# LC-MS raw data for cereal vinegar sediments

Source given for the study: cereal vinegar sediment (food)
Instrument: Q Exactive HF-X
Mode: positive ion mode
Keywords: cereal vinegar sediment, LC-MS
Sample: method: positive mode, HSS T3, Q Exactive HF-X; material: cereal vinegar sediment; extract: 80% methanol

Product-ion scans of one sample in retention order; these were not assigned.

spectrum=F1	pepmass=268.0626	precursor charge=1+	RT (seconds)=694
184.0983, 510 / 211.1236, 10000 / 227.0365, 909 / 243.0318, 454 / 245.0478, 3936 /
253.1703, 1382

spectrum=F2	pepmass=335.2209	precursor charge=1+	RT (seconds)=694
81.0707, 6271 / 95.0498, 5563 / 95.0860, 5800 / 109.1013, 3813 / 137.0965, 4369 /
139.1119, 3694 / 190.0874, 3635 / 191.0695, 3949 / 197.1652, 3562 / 243.1498, 10000 /
261.1346, 4916 / 289.1626, 8118 / 332.3744, 3149 / 335.2236, 5712

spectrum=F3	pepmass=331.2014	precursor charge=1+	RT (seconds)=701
86.0972, 3320 / 181.1343, 510 / 190.1231, 10000 / 191.1268, 543 / 209.0960, 420 /
244.1212, 627 / 245.1282, 448 / 267.1017, 636 / 285.1128, 469 / 303.2085, 796 /
313.1532, 467 / 313.2137, 3828 / 331.2036, 4683

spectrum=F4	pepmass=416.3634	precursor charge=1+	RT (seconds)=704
86.0972, 729 / 95.0491, 623 / 125.0973, 589 / 150.0679, 1871 / 151.0757, 7197 /
167.0706, 1069 / 181.0504, 958 / 191.1070, 2018 / 204.1044, 622 / 242.1552, 10000 /
273.2205, 915 / 303.1321, 2048 / 315.2370, 581 / 416.3657, 7354

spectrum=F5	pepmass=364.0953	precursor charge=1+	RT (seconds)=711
72.0816, 3024 / 190.1228, 1916 / 209.0021, 10000 / 231.1147, 965 / 256.0662, 1316 /
280.0753, 1305 / 290.1216, 1153 / 309.1144, 976 / 318.1711, 1860 / 320.0926, 4215 /
322.1094, 1836 / 323.0925, 1451 / 336.1240, 2717 / 346.2745, 2700

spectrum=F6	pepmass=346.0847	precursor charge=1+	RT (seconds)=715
86.0970, 724 / 152.1069, 1851 / 153.1102, 1131 / 167.9751, 3528 / 186.0913, 801 /
187.0957, 759 / 190.9908, 10000 / 191.9941, 487 / 205.0996, 452 / 209.0005, 895 /
226.9887, 705 / 231.9797, 518 / 272.1629, 717 / 300.1617, 1617

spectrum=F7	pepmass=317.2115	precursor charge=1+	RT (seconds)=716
98.9848, 770 / 109.0291, 642 / 216.1026, 1353 / 227.1187, 905 / 272.1653, 10000 /
317.2122, 1725

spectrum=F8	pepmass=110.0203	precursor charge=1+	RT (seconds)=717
77.9995, 10000 / 87.0048, 8711 / 88.0050, 851

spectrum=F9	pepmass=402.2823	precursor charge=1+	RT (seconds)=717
51.0292, 225 / 65.0801, 268 / 81.0340, 358 / 113.9352, 261 / 148.0950, 339 /
177.0553, 2079 / 178.0585, 1899 / 184.0729, 295 / 211.0770, 256 / 215.0726, 293 /
368.1481, 253 / 402.2852, 10000

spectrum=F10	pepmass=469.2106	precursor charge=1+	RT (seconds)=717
98.9845, 3002 / 127.9664, 934 / 152.1745, 879 / 155.0109, 7600 / 166.9335, 869 /
173.0223, 1268 / 240.1003, 1065 / 353.2251, 1032 / 409.2594, 2317 / 441.8175, 1080 /
469.2094, 10000

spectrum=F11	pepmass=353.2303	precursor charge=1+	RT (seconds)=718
155.0863, 674 / 194.1184, 561 / 213.1078, 467 / 228.1264, 413 / 235.1483, 605 /
245.1537, 488 / 253.1592, 606 / 271.1711, 798 / 297.1846, 421 / 306.1500, 927 /
307.1527, 10000 / 308.1575, 516 / 317.2292, 768 / 335.2365, 1085

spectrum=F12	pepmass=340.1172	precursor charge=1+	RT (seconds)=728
95.0863, 417 / 169.0654, 1639 / 180.1383, 848 / 181.1423, 586 / 197.0602, 2595 /
199.0872, 2727 / 209.0718, 857 / 211.1234, 581 / 227.0822, 10000 / 241.1342, 5601 /
294.1610, 1974 / 309.2332, 1240 / 340.1190, 427
